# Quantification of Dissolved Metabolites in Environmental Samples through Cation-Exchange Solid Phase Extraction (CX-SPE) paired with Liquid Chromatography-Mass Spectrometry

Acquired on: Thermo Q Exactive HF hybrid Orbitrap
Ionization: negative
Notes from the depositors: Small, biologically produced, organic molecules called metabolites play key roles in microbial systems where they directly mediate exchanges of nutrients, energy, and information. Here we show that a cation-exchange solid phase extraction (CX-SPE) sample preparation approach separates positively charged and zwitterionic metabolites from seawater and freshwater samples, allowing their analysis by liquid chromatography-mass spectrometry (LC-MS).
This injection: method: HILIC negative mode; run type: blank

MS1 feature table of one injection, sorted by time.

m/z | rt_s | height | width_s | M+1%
155.988 | 398 | 9.5e4 | 11 | -
200.738 | 398 | 8.2e4 | 10 | -
94.997 | 398 | 5.1e4 | 25 | -
389.047 | 399 | 1.7e5 | 14 | -
136.040 | 399 | 1.6e5 | 10 | -
212.132 | 399 | 8.5e4 | 30 | -
181.991 | 399 | 7.9e4 | 12 | -
199.270 | 399 | 6.4e4 | 12 | -
157.012 | 399 | 5.9e4 | 39 | -
312.172 | 399 | 4.6e4 | 8 | -
422.995 | 399 | 2.4e5 | 10 | -
459.066 | 399 | 1.8e5 | 7 | -
167.053 | 399 | 1.3e5 | 5 | -
118.029 | 399 | 1.2e5 | 12 | -
304.204 | 399 | 1.0e5 | 12 | -
102.055 | 399 | 1.0e5 | 31 | -
136.991 | 399 | 1.0e5 | 89 | -
283.985 | 399 | 7.8e4 | 13 | -
304.193 | 399 | 7.2e4 | 15 | -
670.154 | 399 | 6.2e4 | 7 | -
237.958 | 399 | 5.4e4 | 11 | -
622.179 | 399 | 4.5e4 | 11 | -
170.101 | 399 | 4.2e4 | 85 | -
401.012 | 400 | 2.1e5 | 7 | -
61.027 | 400 | 8.2e4 | 28 | -
61.036 | 400 | 7.8e4 | 15 | -
634.083 | 400 | 6.3e4 | 8 | -
444.976 | 400 | 5.4e4 | 6 | -
284.981 | 400 | 5.3e4 | 22 | -
393.010 | 400 | 4.1e4 | 283 | -
373.968 | 401 | 3.0e5 | 13 | -
119.034 | 401 | 1.4e5 | 22 | -
191.009 | 401 | 1.4e5 | 13 | -
200.055 | 401 | 1.0e5 | 8 | -
378.146 | 401 | 7.4e4 | 39 | -
257.961 | 401 | 5.9e4 | 21 | -
171.831 | 401 | 5.3e4 | 19 | -
227.057 | 401 | 4.3e4 | 20 | -
214.081 | 402 | 2.9e5 | 39 | -
261.977 | 402 | 1.6e5 | 15 | -
156.996 | 402 | 1.4e5 | 25 | -
199.949 | 402 | 1.0e5 | 12 | -
197.009 | 402 | 6.6e4 | 16 | -
143.071 | 402 | 5.4e4 | 70 | -
101.035 | 402 | 4.0e4 | 45 | -
137.035 | 403 | 9.6e4 | 7 | -
90.009 | 404 | 2.4e5 | 8 | -
146.072 | 404 | 1.7e5 | 5 | -
133.040 | 404 | 8.5e4 | 9 | -
190.073 | 404 | 8.3e4 | 6 | -
107.037 | 404 | 7.8e4 | 13 | -
61.116 | 405 | 2.3e5 | 7 | -
451.946 | 405 | 1.1e5 | 11 | -
167.836 | 405 | 7.7e4 | 16 | -
61.027 | 405 | 7.2e4 | 8 | -
212.016 | 405 | 7.0e4 | 12 | -
157.086 | 405 | 4.7e4 | 183 | -
78.973 | 405 | 4.7e4 | 23 | -
100.960 | 405 | 4.0e4 | 81 | -
169.834 | 406 | 1.1e5 | 19 | -
224.093 | 406 | 6.9e4 | 28 | -
134.894 | 406 | 5.6e4 | 21 | -
503.208 | 406 | 4.1e4 | 24 | -
188.004 | 407 | 9.2e4 | 15 | -
420.171 | 407 | 6.5e4 | 72 | -
152.071 | 407 | 5.9e4 | 13 | -
166.014 | 407 | 5.0e4 | 22 | -
239.113 | 407 | 4.6e4 | 220 | -
213.502 | 407 | 4.5e4 | 10 | -
115.039 | 408 | 9.2e4 | 6 | -
135.030 | 408 | 5.8e4 | 5 | -
258.922 | 408 | 4.3e4 | 79 | -
182.994 | 409 | 3.0e5 | 12 | -
131.036 | 409 | 2.0e5 | 4 | -
89.013 | 409 | 1.1e5 | 4 | -
130.087 | 409 | 7.6e4 | 13 | -
131.009 | 409 | 6.3e4 | 10 | -
146.035 | 409 | 5.6e4 | 7 | -
257.240 | 409 | 4.6e4 | 10 | -
258.044 | 410 | 8.9e4 | 11 | -
61.001 | 411 | 2.4e5 | 7 | -
115.014 | 412 | 1.2e5 | 8 | -
143.034 | 412 | 1.0e5 | 82 | -
421.170 | 414 | 4.4e4 | 48 | -
312.173 | 414 | 4.0e4 | 8 | -
113.060 | 414 | 4.0e4 | 26 | -
215.129 | 414 | 8.4e4 | 17 | -
184.001 | 414 | 6.6e4 | 10 | -
233.012 | 415 | 4.1e4 | 10 | -
133.050 | 417 | 2.0e5 | 13 | -
107.060 | 417 | 7.0e4 | 14 | -
197.999 | 418 | 1.6e5 | 10 | 22
103.039 | 418 | 5.0e4 | 10 | -
140.046 | 418 | 4.2e4 | 8 | -
156.056 | 419 | 4.6e4 | 5 | -
207.992 | 419 | 4.5e4 | 5 | -
151.062 | 420 | 4.8e4 | 7 | -
118.040 | 421 | 2.0e5 | 21 | -
147.067 | 421 | 1.7e5 | 15 | -
186.078 | 421 | 1.3e5 | 10 | -
160.062 | 421 | 6.2e4 | 10 | -
225.089 | 421 | 5.9e4 | 9 | -
174.078 | 421 | 5.8e4 | 18 | -
210.078 | 421 | 5.5e4 | 9 | -
98.035 | 421 | 3.9e4 | 11 | -
355.099 | 422 | 1.4e5 | 123 | -
165.040 | 422 | 4.5e4 | 24 | -
194.994 | 422 | 4.5e4 | 22 | -
107.037 | 422 | 4.0e4 | 13 | -
227.093 | 423 | 9.1e4 | 154 | -
212.132 | 423 | 7.2e4 | 94 | -
346.873 | 423 | 5.1e4 | 42 | -
158.126 | 423 | 4.7e4 | 36 | -
188.093 | 423 | 4.3e4 | 13 | -
166.093 | 424 | 4.1e4 | 160 | -
227.134 | 426 | 5.3e4 | 15 | -
203.489 | 426 | 5.0e4 | 22 | -
167.053 | 427 | 1.6e5 | 49 | -
166.017 | 427 | 7.6e4 | 18 | -
242.013 | 428 | 4.8e4 | 18 | -
94.996 | 428 | 4.2e4 | 57 | -
61.997 | 429 | 2.7e5 | 4 | -
164.035 | 429 | 1.2e5 | 22 | -
216.014 | 429 | 4.2e4 | 13 | -
115.022 | 429 | 5.4e4 | 15 | -
110.939 | 429 | 4.2e4 | 56 | -
70.029 | 430 | 8.0e4 | 17 | -
132.867 | 431 | 1.5e5 | 36 | -
297.154 | 431 | 9.7e4 | 13 | -
136.862 | 431 | 4.7e4 | 36 | -
326.188 | 431 | 4.3e4 | 17 | -
419.187 | 431 | 4.0e4 | 54 | -
560.877 | 432 | 6.1e4 | 9 | -
61.027 | 433 | 6.8e4 | 7 | -
190.002 | 433 | 4.0e4 | 12 | -
114.935 | 434 | 3.0e5 | 21 | -
108.019 | 434 | 1.5e5 | 19 | -
162.078 | 434 | 1.1e5 | 6 | -
216.089 | 434 | 9.0e4 | 33 | -
135.056 | 434 | 6.8e4 | 10 | -
203.093 | 434 | 6.2e4 | 7 | -
179.057 | 434 | 6.2e4 | 16 | -
215.021 | 434 | 5.7e4 | 12 | -
88.987 | 434 | 4.7e4 | 31 | -
188.057 | 434 | 4.6e4 | 7 | -
63.991 | 434 | 4.4e4 | 7 | -
199.007 | 434 | 4.3e4 | 35 | -
110.035 | 435 | 2.2e5 | 7 | -
65.997 | 435 | 1.6e5 | 10 | -
124.990 | 435 | 7.8e4 | 9 | -
151.062 | 435 | 6.4e4 | 16 | -
170.101 | 435 | 5.8e4 | 37 | -
228.089 | 435 | 4.9e4 | 10 | -
88.003 | 435 | 4.5e4 | 17 | -
61.004 | 436 | 6.1e4 | 18 | -
103.039 | 437 | 1.8e5 | 22 | -
227.130 | 438 | 6.8e4 | 18 | -
204.089 | 438 | 5.7e4 | 19 | -
61.017 | 439 | 9.6e4 | 16 | -
199.098 | 439 | 6.3e4 | 35 | -
130.087 | 440 | 4.6e4 | 18 | -
122.035 | 441 | 2.8e5 | 5 | -
150.067 | 441 | 2.8e5 | 14 | -
186.078 | 441 | 2.3e5 | 8 | -
66.009 | 441 | 2.3e5 | 5 | -
124.051 | 441 | 2.3e5 | 25 | -
95.024 | 441 | 2.2e5 | 22 | -
138.066 | 441 | 1.9e5 | 16 | -
149.046 | 441 | 1.8e5 | 7 | -
135.067 | 441 | 1.7e5 | 8 | -
108.056 | 441 | 1.7e5 | 8 | -
121.040 | 441 | 1.7e5 | 5 | -
173.083 | 441 | 1.7e5 | 14 | -
134.072 | 441 | 1.7e5 | 4 | -
189.078 | 441 | 1.5e5 | 24 | -
177.078 | 441 | 1.5e5 | 18 | -
116.024 | 441 | 1.2e5 | 9 | -
202.073 | 441 | 1.1e5 | 16 | -
201.077 | 441 | 1.0e5 | 7 | -
161.083 | 441 | 1.0e5 | 10 | -
160.062 | 441 | 9.3e4 | 10 | -
183.067 | 441 | 9.0e4 | 26 | -
225.089 | 441 | 8.9e4 | 32 | -
152.046 | 441 | 8.8e4 | 11 | -
174.078 | 441 | 8.7e4 | 17 | -
158.046 | 441 | 8.6e4 | 9 | -
144.066 | 441 | 8.2e4 | 28 | -
123.067 | 441 | 7.6e4 | 20 | -
84.019 | 441 | 7.6e4 | 14 | -
148.062 | 441 | 7.3e4 | 9 | -
109.051 | 441 | 7.2e4 | 8 | -
191.094 | 441 | 7.1e4 | 21 | -
133.059 | 441 | 7.1e4 | 16 | -
79.029 | 441 | 6.6e4 | 13 | -
94.040 | 441 | 6.5e4 | 17 | -
174.067 | 441 | 6.3e4 | 25 | -
108.039 | 441 | 6.0e4 | 33 | -
164.046 | 441 | 5.8e4 | 17 | -
201.089 | 441 | 5.3e4 | 11 | -
226.010 | 441 | 5.2e4 | 43 | -
215.093 | 441 | 5.1e4 | 43 | -
113.060 | 441 | 5.0e4 | 13 | -
200.057 | 441 | 4.8e4 | 16 | -
137.046 | 441 | 4.8e4 | 15 | -
140.046 | 441 | 4.8e4 | 21 | -
230.105 | 441 | 4.7e4 | 7 | -
184.109 | 442 | 8.5e4 | 91 | -
84.044 | 442 | 7.5e4 | 17 | -
212.017 | 442 | 7.3e4 | 40 | -
130.050 | 442 | 6.4e4 | 25 | -
112.039 | 442 | 5.8e4 | 23 | -
144.029 | 442 | 5.7e4 | 18 | -
94.962 | 442 | 4.9e4 | 68 | -
146.045 | 442 | 4.5e4 | 23 | -
79.956 | 443 | 2.3e5 | 19 | -
152.002 | 443 | 2.1e5 | 11 | -
193.050 | 443 | 1.4e5 | 16 | -
229.063 | 443 | 6.4e4 | 30 | -
150.030 | 443 | 4.3e4 | 14 | -
126.904 | 443 | 4.2e4 | 80 | -
191.997 | 443 | 3.9e4 | 16 | -
76.987 | 445 | 9.6e4 | 10 | -
69.008 | 445 | 9.0e4 | 20 | -
120.019 | 445 | 6.3e4 | 25 | -
191.057 | 445 | 6.3e4 | 14 | -
94.040 | 445 | 4.9e4 | 7 | -
138.019 | 446 | 1.0e5 | 23 | -
125.899 | 446 | 6.5e4 | 55 | -
227.058 | 446 | 4.7e4 | 16 | -
78.973 | 447 | 4.3e4 | 34 | -
126.019 | 447 | 4.0e4 | 19 | -
154.981 | 448 | 4.6e4 | 10 | -
149.060 | 449 | 5.3e4 | 29 | -
471.944 | 449 | 5.1e4 | 22 | -
133.051 | 450 | 2.8e5 | 6 | -
136.051 | 450 | 2.7e5 | 12 | -
147.067 | 450 | 2.1e5 | 5 | -
90.009 | 450 | 2.1e5 | 11 | -
150.067 | 450 | 2.0e5 | 13 | -
162.067 | 450 | 1.9e5 | 14 | -
175.062 | 450 | 1.8e5 | 5 | -
146.072 | 450 | 1.6e5 | 6 | -
93.008 | 450 | 1.4e5 | 6 | -
198.078 | 450 | 1.4e5 | 16 | -
144.056 | 450 | 1.3e5 | 24 | -
173.046 | 450 | 1.2e5 | 34 | -
160.051 | 450 | 1.1e5 | 4 | -
161.046 | 450 | 1.0e5 | 5 | -
94.029 | 450 | 1.0e5 | 24 | -
210.078 | 450 | 9.9e4 | 15 | -
125.035 | 450 | 9.9e4 | 31 | -
119.061 | 450 | 9.5e4 | 11 | -
119.024 | 450 | 9.1e4 | 13 | -
89.013 | 450 | 9.0e4 | 14 | -
156.056 | 450 | 8.7e4 | 10 | -
146.035 | 450 | 8.0e4 | 9 | -
110.043 | 450 | 7.2e4 | 21 | -
228.089 | 450 | 6.7e4 | 18 | -
158.072 | 450 | 6.5e4 | 26 | -
230.105 | 450 | 5.4e4 | 7 | -
98.035 | 450 | 5.2e4 | 16 | -
123.019 | 450 | 5.1e4 | 25 | -
138.030 | 450 | 4.7e4 | 28 | -
257.240 | 450 | 4.3e4 | 29 | -
155.035 | 450 | 4.1e4 | 9 | -
117.045 | 450 | 4.0e4 | 13 | -
61.996 | 451 | 2.6e5 | 5 | -
137.024 | 451 | 9.2e4 | 13 | -
61.027 | 451 | 5.6e4 | 21 | -
107.037 | 451 | 4.3e4 | 6 | -
117.055 | 452 | 4.1e4 | 14 | -
93.972 | 453 | 1.2e5 | 10 | -
212.134 | 453 | 6.2e4 | 19 | -
165.041 | 453 | 4.8e4 | 19 | -
79.956 | 454 | 2.4e5 | 10 | -
61.016 | 455 | 9.4e4 | 5 | -
229.037 | 455 | 4.8e4 | 16 | -
560.876 | 455 | 4.4e4 | 14 | -
115.029 | 455 | 4.1e4 | 20 | -
141.001 | 456 | 1.4e5 | 46 | -
184.001 | 456 | 7.9e4 | 17 | -
173.990 | 456 | 5.8e4 | 12 | -
142.040 | 456 | 4.9e4 | 22 | -
379.138 | 456 | 4.5e4 | 8 | -
181.986 | 456 | 4.2e4 | 21 | -
179.057 | 456 | 4.6e4 | 16 | -
178.996 | 457 | 7.4e4 | 11 | -
169.834 | 458 | 4.2e4 | 49 | -
61.996 | 459 | 2.8e5 | 5 | -
61.017 | 459 | 9.8e4 | 7 | -
203.489 | 459 | 8.0e4 | 11 | -
152.071 | 459 | 4.2e4 | 19 | -
233.155 | 459 | 4.2e4 | 80 | -
194.013 | 460 | 2.4e5 | 13 | -
194.973 | 460 | 1.4e5 | 9 | -
384.080 | 460 | 8.0e4 | 10 | -
79.956 | 461 | 2.4e5 | 10 | -
100.052 | 461 | 5.5e4 | 39 | -
114.935 | 462 | 2.7e5 | 90 | -
132.029 | 462 | 4.7e4 | 18 | -
167.053 | 465 | 1.5e5 | 100 | -
139.998 | 465 | 7.9e4 | 8 | -
61.997 | 466 | 2.7e5 | 6 | -
61.027 | 466 | 7.3e4 | 13 | -
227.129 | 467 | 5.7e4 | 16 | -
119.975 | 467 | 5.2e4 | 11 | -
212.019 | 469 | 6.2e4 | 19 | -
94.962 | 470 | 4.9e4 | 62 | -
179.057 | 470 | 4.3e4 | 8 | -
139.982 | 470 | 4.3e4 | 13 | -
140.968 | 470 | 4.3e4 | 14 | -
92.032 | 470 | 3.9e4 | 7 | -
191.093 | 470 | 3.9e4 | 4 | -
130.040 | 471 | 2.4e5 | 5 | -
147.067 | 471 | 1.5e5 | 5 | -
141.961 | 471 | 1.4e5 | 13 | -
144.056 | 471 | 1.1e5 | 4 | -
98.955 | 471 | 1.1e5 | 13 | -
189.078 | 471 | 9.8e4 | 8 | -
183.067 | 471 | 5.9e4 | 7 | -
160.051 | 471 | 5.3e4 | 6 | -
61.004 | 471 | 4.9e4 | 8 | -
156.056 | 471 | 4.8e4 | 10 | -
188.093 | 471 | 4.6e4 | 12 | -
203.093 | 471 | 4.5e4 | 23 | -
170.082 | 471 | 4.3e4 | 25 | -
78.966 | 472 | 2.1e5 | 260 | -
104.024 | 472 | 4.4e4 | 7 | -
164.082 | 472 | 4.2e4 | 16 | -
122.967 | 473 | 1.7e5 | 73 | -
102.019 | 474 | 6.3e4 | 19 | -
117.091 | 476 | 6.2e4 | 36 | -
227.997 | 477 | 7.8e4 | 11 | -
256.029 | 477 | 7.0e4 | 10 | -
61.996 | 478 | 3.0e5 | 5 | -
174.961 | 479 | 4.7e4 | 64 | -
200.986 | 479 | 4.5e4 | 22 | -
164.002 | 480 | 9.8e4 | 12 | -
288.059 | 480 | 6.7e4 | 94 | -
179.997 | 480 | 6.6e4 | 9 | -
212.016 | 480 | 6.3e4 | 22 | -
227.127 | 482 | 6.0e4 | 35 | -
61.027 | 482 | 5.4e4 | 6 | -
209.934 | 482 | 5.1e4 | 20 | -
191.094 | 482 | 3.9e4 | 12 | -
136.936 | 483 | 5.2e4 | 11 | -
560.877 | 484 | 5.2e4 | 35 | -
471.944 | 484 | 4.7e4 | 44 | -
421.170 | 484 | 3.9e4 | 45 | -
178.054 | 486 | 4.9e4 | 44 | -
272.019 | 486 | 1.6e5 | 266 | -
190.002 | 486 | 9.5e4 | 14 | -
137.035 | 487 | 1.7e5 | 21 | -
201.113 | 487 | 1.4e5 | 15 | -
93.045 | 487 | 1.1e5 | 14 | -
215.093 | 487 | 4.4e4 | 7 | -
159.067 | 488 | 2.4e5 | 6 | -
147.067 | 488 | 1.6e5 | 7 | -
135.067 | 488 | 1.6e5 | 4 | -
66.009 | 488 | 1.5e5 | 5 | -
200.094 | 488 | 1.3e5 | 4 | -
175.062 | 488 | 1.2e5 | 7 | -
108.019 | 488 | 9.6e4 | 8 | -
179.057 | 488 | 8.7e4 | 4 | -
202.073 | 488 | 8.4e4 | 11 | -
188.093 | 488 | 4.5e4 | 8 | -
158.046 | 488 | 4.3e4 | 8 | -
61.027 | 489 | 6.3e4 | 26 | -
189.983 | 491 | 5.3e4 | 11 | -
332.860 | 493 | 1.8e5 | 10 | 24
163.896 | 493 | 7.5e4 | 8 | -
301.889 | 493 | 7.4e4 | 9 | -
182.825 | 493 | 6.5e4 | 6 | -
255.882 | 493 | 5.7e4 | 8 | -
253.884 | 493 | 4.0e4 | 6 | -
101.060 | 494 | 1.6e5 | 157 | -
292.005 | 494 | 7.6e4 | 10 | -
167.851 | 494 | 3.9e4 | 7 | -
330.862 | 495 | 1.5e5 | 9 | -
290.007 | 495 | 9.8e4 | 10 | -
165.894 | 495 | 6.7e4 | 9 | -
303.887 | 496 | 6.1e4 | 12 | -
122.967 | 498 | 1.8e5 | 49 | -
122.035 | 499 | 1.9e5 | 7 | -
116.024 | 499 | 9.9e4 | 11 | -
119.061 | 499 | 6.9e4 | 32 | -
164.082 | 499 | 6.5e4 | 9 | -
178.815 | 499 | 6.2e4 | 7 | -
240.089 | 499 | 4.7e4 | 8 | -
182.047 | 499 | 4.6e4 | 7 | -
115.029 | 499 | 4.0e4 | 7 | -
141.001 | 500 | 1.3e5 | 18 | -
227.123 | 500 | 5.9e4 | 35 | -
61.036 | 500 | 5.4e4 | 16 | -
256.086 | 500 | 3.1e5 | 135 | 14
139.965 | 500 | 3.1e5 | 6 | -
95.024 | 500 | 3.0e5 | 7 | -
172.062 | 500 | 2.8e5 | 6 | -
179.057 | 500 | 2.8e5 | 6 | -
124.051 | 500 | 2.7e5 | 10 | -
